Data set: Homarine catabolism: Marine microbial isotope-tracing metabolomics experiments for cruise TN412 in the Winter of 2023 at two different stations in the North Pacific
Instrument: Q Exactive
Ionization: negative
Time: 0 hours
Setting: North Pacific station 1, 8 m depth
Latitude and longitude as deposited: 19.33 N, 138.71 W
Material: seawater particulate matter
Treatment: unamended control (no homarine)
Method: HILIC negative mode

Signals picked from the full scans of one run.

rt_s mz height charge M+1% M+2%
275 137.035 1.4e5 - - -
275 227.202 4.7e4 - - -
275 160.972 4.6e4 - - -
276 145.051 5.7e4 - - -
276 101.980 4.9e4 - - -
276 226.970 4.7e4 - - -
277 221.154 6.2e4 - - -
278 110.975 1.7e5 - - -
278 71.013 4.4e4 - - -
279 61.027 9.0e4 - - -
279 101.023 4.8e4 - - -
279 377.983 4.6e4 - - -
280 135.944 2.3e5 - - -
280 238.128 5.2e4 - - -
280 281.249 3.4e4 - - -
281 824.726 3.9e4 - - -
282 107.035 1.6e5 - - -
282 132.056 1.2e5 - - -
282 325.185 3.8e4 - - -
282 171.102 3.2e4 - - -
283 61.036 9.8e4 - - -
285 84.950 1.2e5 - - -
285 546.825 5.7e4 - - -
285 239.113 3.2e4 - - -
286 129.055 5.0e4 - - -
286 120.056 4.5e4 - - -
286 111.055 3.5e4 - - -
287 61.027 7.4e4 - - -
287 92.024 6.1e4 - - -
287 136.051 3.9e4 - - -
287 148.025 2.7e4 - - -
288 123.055 3.9e4 - - -
290 103.039 1.3e5 - - -
291 61.036 9.6e4 - - -
291 311.169 3.7e4 - - -
292 109.040 9.5e4 - - -
292 98.024 7.6e4 - - -
293 103.039 1.5e5 - - -
294 61.001 2.0e5 - - -
294 112.985 5.9e4 - - -
294 71.013 4.8e4 - - -
294 122.024 4.5e4 - - -
295 95.975 5.9e4 - - -
296 214.082 1.6e5 - - -
297 473.283 5.9e4 - - -
297 249.098 4.9e4 - - -
298 172.957 4.4e4 - - -
298 96.008 3.3e4 - - -
299 148.025 3.9e4 - - -
300 155.001 9.9e4 - - -
304 107.035 2.3e5 - - -
304 109.040 1.9e5 - - -
304 91.029 1.8e5 - - -
304 82.040 1.3e5 - - -
304 82.029 1.1e5 - - -
304 184.967 4.9e4 - - -
305 61.115 2.2e5 - - -
305 221.154 5.1e4 - - -
305 212.877 4.8e4 - - -
305 211.277 4.7e4 - - -
305 157.011 4.0e4 - - -
305 250.036 3.4e4 - - -
307 347.886 1.2e5 - - -
309 199.170 6.3e4 - - -
309 82.960 4.0e4 - - -
311 283.629 4.5e4 - - -
312 171.138 6.7e4 - - -
313 61.027 8.4e4 - - -
313 145.051 3.6e4 - - -
314 107.024 2.3e4 - - -
315 109.040 1.9e5 - - -
315 87.008 8.2e4 - - -
315 61.036 8.0e4 - - -
315 132.056 5.1e4 - - -
316 95.979 1.4e5 - - -
316 207.066 9.5e4 - - -
316 94.992 3.4e4 - - -
316 239.113 3.3e4 - - -
317 115.039 1.2e5 - - -
317 226.961 4.0e4 - - -
317 114.935 8.6e4 - - -
317 117.018 3.1e4 - - -
318 94.000 5.8e4 - - -
320 74.990 2.0e5 - - -
320 94.997 4.8e4 - - -
321 61.004 6.6e4 - - -
321 184.967 5.0e4 - - -
321 221.154 5.0e4 - - -
322 71.013 4.0e4 - - -
323 151.039 4.3e4 - - -
325 148.025 3.1e4 - - -
327 172.957 5.0e4 - - -
327 148.112 4.6e4 - - -
327 116.933 3.0e4 - - -
328 171.138 7.4e4 - - -
328 272.019 5.8e4 - - -
332 61.027 8.7e4 - - -
332 226.959 4.1e4 - - -
332 72.992 4.0e4 - - -
333 107.035 1.9e5 - - -
333 109.040 1.4e5 - - -
333 145.051 8.1e4 - - -
333 101.023 4.7e4 - - -
333 71.013 3.8e4 - - -
334 377.983 5.8e4 - - -
334 112.984 4.7e4 - - -
334 206.163 3.7e4 - - -
336 80.916 3.6e4 - - -
337 546.825 6.4e4 - - -
337 103.998 5.6e4 - - -
338 239.113 3.0e4 - - -
338 137.035 2.8e4 - - -
339 227.202 3.7e4 - - -
342 238.128 4.9e4 - - -
343 222.970 2.9e4 - - -
344 111.019 5.5e4 - - -
345 61.017 1.3e5 - - -
345 95.975 2.9e4 - - -
346 824.726 3.9e4 - - -
349 87.008 4.4e4 - - -
350 357.062 7.0e4 - - -
350 188.905 5.8e4 - - -
350 109.040 1.8e5 - - -
350 107.035 1.4e5 - - -
350 82.040 1.3e5 - - -
350 82.029 4.5e4 - - -
350 151.039 3.9e4 - - -
350 124.001 2.3e4 - - -
351 178.027 6.2e4 - - -
351 148.025 3.6e4 - - -
351 250.036 3.6e4 - - -
352 61.027 8.7e4 - - -
353 101.980 5.9e4 - - -
353 148.112 4.5e4 - - -
353 211.882 4.3e4 - - -
355 212.876 4.7e4 - - -
355 123.995 2.3e4 - - -
359 419.874 4.9e4 - - -
359 129.018 4.7e4 - - -
359 157.011 4.7e4 - - -
359 283.630 4.4e4 - - -
360 184.967 5.3e4 - - -
360 247.938 3.7e4 - - -
361 61.027 9.3e4 - - -
361 199.170 5.3e4 - - -
361 206.163 4.4e4 - - -
361 124.001 3.2e4 - - -
361 358.895 5.3e4 - - -
362 62.984 1.3e5 - - -
362 207.945 7.5e4 - - -
363 273.917 7.6e4 - - -
363 292.923 5.2e4 - - -
363 148.025 4.3e4 - - -
364 61.978 5.9e4 - - -
364 212.017 5.2e4 - - -
364 226.955 4.0e4 - - -
366 146.024 5.3e4 - - -
367 212.877 4.6e4 - - -
368 83.024 2.4e5 - - -
368 107.035 1.6e5 - - -
368 313.910 1.0e5 - - -
368 379.882 8.3e4 - - -
368 82.040 7.5e4 - - -
368 148.112 4.6e4 - - -
369 141.001 1.2e5 - - -
369 129.055 5.7e4 - - -
369 473.283 4.6e4 - - -
369 93.000 4.1e4 - - -
370 336.328 9.1e4 - - -
370 152.038 7.4e4 - - -
370 211.277 4.6e4 - - -
370 136.039 4.5e4 - - -
370 101.023 4.0e4 - - -
372 61.115 2.2e5 - - -
373 91.039 1.2e5 - - -
373 61.027 8.4e4 - - -
374 227.202 5.0e4 - - -
374 824.726 3.0e4 - - -
375 61.017 1.4e5 - - -
377 134.046 3.0e4 - - -
378 107.035 1.7e5 - - -
378 132.056 9.8e4 - - -
378 283.629 4.3e4 - - -
378 79.956 2.9e4 - - -
379 101.023 3.8e4 - - -
380 239.113 3.1e4 - - -
381 151.039 3.7e4 - - -
382 184.967 4.0e4 - - -
383 61.005 5.7e4 - - -
385 212.877 3.7e4 - - -
385 117.018 2.6e4 - - -
386 80.916 3.5e4 - - -
387 207.066 5.0e4 - - -
387 228.070 3.4e4 - - -
388 546.825 3.1e4 - - -
388 78.918 2.9e4 - - -
390 135.970 7.2e4 - - -
390 96.987 3.2e4 - - -
390 145.970 2.8e4 - - -
392 250.036 4.2e4 - - -
393 293.176 6.4e4 - - -
393 417.976 5.4e4 - - -
394 61.027 8.3e4 - - -
394 111.019 7.3e4 - - -
395 212.017 5.3e4 - - -
399 93.000 2.6e4 - - -
400 90.970 2.9e4 - - -
401 221.154 4.8e4 - - -
404 61.004 6.6e4 - - -
406 249.970 1.8e5 - - -
406 184.967 1.1e5 - - -
406 718.762 6.8e4 - - -
406 238.128 5.3e4 - - -
406 226.951 4.3e4 - - -
406 506.832 2.0e5 - - -
406 268.925 1.5e5 - - -
406 612.797 1.3e5 - - -
406 145.983 1.2e5 - - -
406 546.825 9.0e4 - - -
406 96.987 6.6e4 - - -
406 96.008 4.0e4 - - -
406 87.008 3.9e4 - - -
406 116.933 3.8e4 - - -
407 79.956 3.9e4 - - -
408 141.001 1.2e5 - - -
408 250.036 3.7e4 - - -
409 80.916 1.5e5 - - -
409 112.985 1.4e5 - - -
409 78.918 1.1e5 - - -
409 156.996 1.0e5 - - -
409 824.726 6.2e4 - - -
409 118.941 4.7e4 - - -
409 401.871 4.3e4 - - -
410 107.035 2.2e5 - - -
410 85.028 1.7e5 - - -
410 91.029 1.4e5 - - -
410 82.040 1.3e5 - - -
410 121.051 7.2e4 - - -
410 130.040 5.4e4 - - -
410 417.976 4.1e4 - - -
411 61.027 7.2e4 - - -
411 164.071 6.0e4 - - -
411 311.169 3.2e4 - - -
413 214.081 1.5e5 - - -
413 154.947 2.8e4 - - -
414 211.277 4.2e4 - - -
416 141.001 1.2e5 - - -
416 172.121 5.0e4 - - -
416 239.113 2.9e4 - - -
418 61.017 1.3e5 - - -
418 128.034 2.6e4 - - -
418 68.013 7.5e4 - - -
418 148.025 3.9e4 - - -
422 61.036 1.2e5 - - -
422 417.976 4.5e4 - - -
424 250.037 3.9e4 - - -
424 226.950 3.0e4 - - -
425 61.005 6.2e4 - - -
425 151.039 5.3e4 - - -
425 228.070 3.2e4 - - -
426 347.886 2.4e5 - - -
427 68.013 6.2e4 - - -
427 157.011 5.2e4 - - -
427 473.283 4.8e4 - - -
427 221.154 4.0e4 - - -
427 124.046 3.5e4 - - -
428 61.027 8.1e4 - - -
428 129.055 4.8e4 - - -
428 148.051 4.8e4 - - -
428 136.051 4.6e4 - - -
428 87.008 4.4e4 - - -
428 150.066 4.0e4 - - -
429 111.055 3.3e4 - - -
430 79.956 8.0e4 - - -
430 72.008 3.8e4 - - -
431 107.043 4.7e4 - - -
431 154.947 4.5e4 - - -
432 91.029 1.4e5 - - -
433 61.027 8.5e4 - - -
433 336.328 4.7e4 - - -
433 238.128 4.2e4 - - -
434 117.018 3.8e4 - - -
436 228.070 5.1e4 - - -
436 95.975 3.4e4 - - -
437 199.170 5.7e4 - - -
438 367.882 2.3e5 - - -
438 506.833 1.9e5 - - -
438 612.796 1.8e5 - - -
438 90.027 1.0e5 - - -
438 272.922 4.4e4 - - -
438 107.024 3.9e4 - - -
440 148.112 4.1e4 - - -
440 145.970 3.1e4 - - -
441 101.060 1.6e5 - - -
441 417.976 4.4e4 - - -
441 110.035 3.6e4 - - -
442 115.039 6.0e4 - - -
442 117.018 4.6e4 - - -
443 163.061 4.2e4 - - -
445 124.001 4.4e4 - - -
445 61.009 4.3e4 - - -
446 112.985 1.1e5 - - -
446 92.024 7.9e4 - - -
446 130.040 6.1e4 - - -
446 171.066 5.8e4 - - -
447 506.833 2.4e5 - - -
447 612.797 2.2e5 - - -
447 109.040 2.2e5 - - -
447 65.013 1.7e5 - - -
447 132.056 1.6e5 - - -
447 91.029 1.5e5 - - -
447 68.013 9.9e4 - - -
447 145.051 9.4e4 - - -
447 105.045 8.9e4 - - -
447 86.024 8.2e4 - - -
447 82.029 7.9e4 - - -
447 61.010 5.1e4 - - -
447 226.947 4.2e4 - - -
447 95.024 3.9e4 - - -
448 96.959 2.1e5 - - -
448 184.967 1.5e5 - - -
448 80.916 1.2e5 - - -
448 96.987 9.2e4 - - -
448 99.019 4.2e4 - - -
449 115.075 2.0e5 - - -
449 116.927 7.4e4 - - -
449 212.017 5.3e4 - - -
449 211.277 4.7e4 - - -
449 124.050 3.8e4 - - -
450 212.019 5.3e4 - - -
450 82.960 4.2e4 - - -
450 129.055 3.6e4 - - -
452 112.998 6.6e4 - - -
453 210.059 1.7e5 - - -
453 95.975 4.8e4 - - -
454 141.000 1.1e5 - - -
454 61.027 8.8e4 - - -
454 154.087 4.7e4 - - -
455 417.976 8.5e4 - - -
458 239.140 7.9e4 - - -
459 61.115 2.1e5 - - -
459 212.876 5.0e4 - - -
459 82.960 4.0e4 - - -
461 169.098 2.1e5 - - -
461 96.008 3.6e4 - - -
462 107.035 1.8e5 - - -
464 118.040 5.1e4 - - -
464 129.055 4.4e4 - - -
464 336.328 3.3e4 - - -
465 199.170 5.4e4 - - -
466 61.001 2.4e5 - - -
466 180.052 6.6e4 - - -
466 80.916 4.3e4 - - -
466 293.176 3.8e4 - - -
466 130.086 6.7e4 - - -
467 214.080 1.9e5 - - -
467 473.283 3.7e4 - - -
467 79.956 3.6e4 - - -
467 221.154 3.0e4 - - -
468 61.115 2.0e5 - - -
468 105.045 6.4e4 - - -
468 120.056 5.7e4 - - -
468 211.277 4.7e4 - - -
468 483.948 4.5e4 - - -
468 115.003 2.7e4 - - -
470 61.027 9.1e4 - - -
470 101.980 5.8e4 - - -
470 612.797 4.2e4 - - -
470 151.039 4.1e4 - - -
470 95.975 4.0e4 - - -
473 87.008 4.1e4 - - -
474 61.017 1.6e5 - - -
474 283.629 4.6e4 - - -
477 119.034 3.7e4 - - -
478 145.982 3.3e4 - - -
478 128.034 2.4e4 - - -
480 283.629 4.6e4 - - -
480 148.025 4.5e4 - - -
481 82.040 5.6e4 - - -
481 123.055 4.1e4 - - -
482 116.071 9.1e4 - - -
482 212.132 4.8e4 - - -
483 411.983 3.6e4 - - -
484 178.071 1.2e5 - - -
484 80.916 4.2e4 - - -
485 238.127 3.3e4 - - -
486 336.327 4.5e4 - - -
486 82.960 3.4e4 - - -
487 105.045 6.4e4 - - -
487 163.061 4.7e4 - - -
487 221.154 3.4e4 - - -
488 61.115 1.9e5 - - -
488 96.008 2.8e4 - - -
488 130.086 4.1e4 - - -
489 170.996 9.8e4 - - -
492 61.027 8.9e4 - - -
492 61.009 3.9e4 - - -
495 96.969 5.0e4 - - -
495 483.947 4.2e4 - - -
495 211.277 4.2e4 - - -
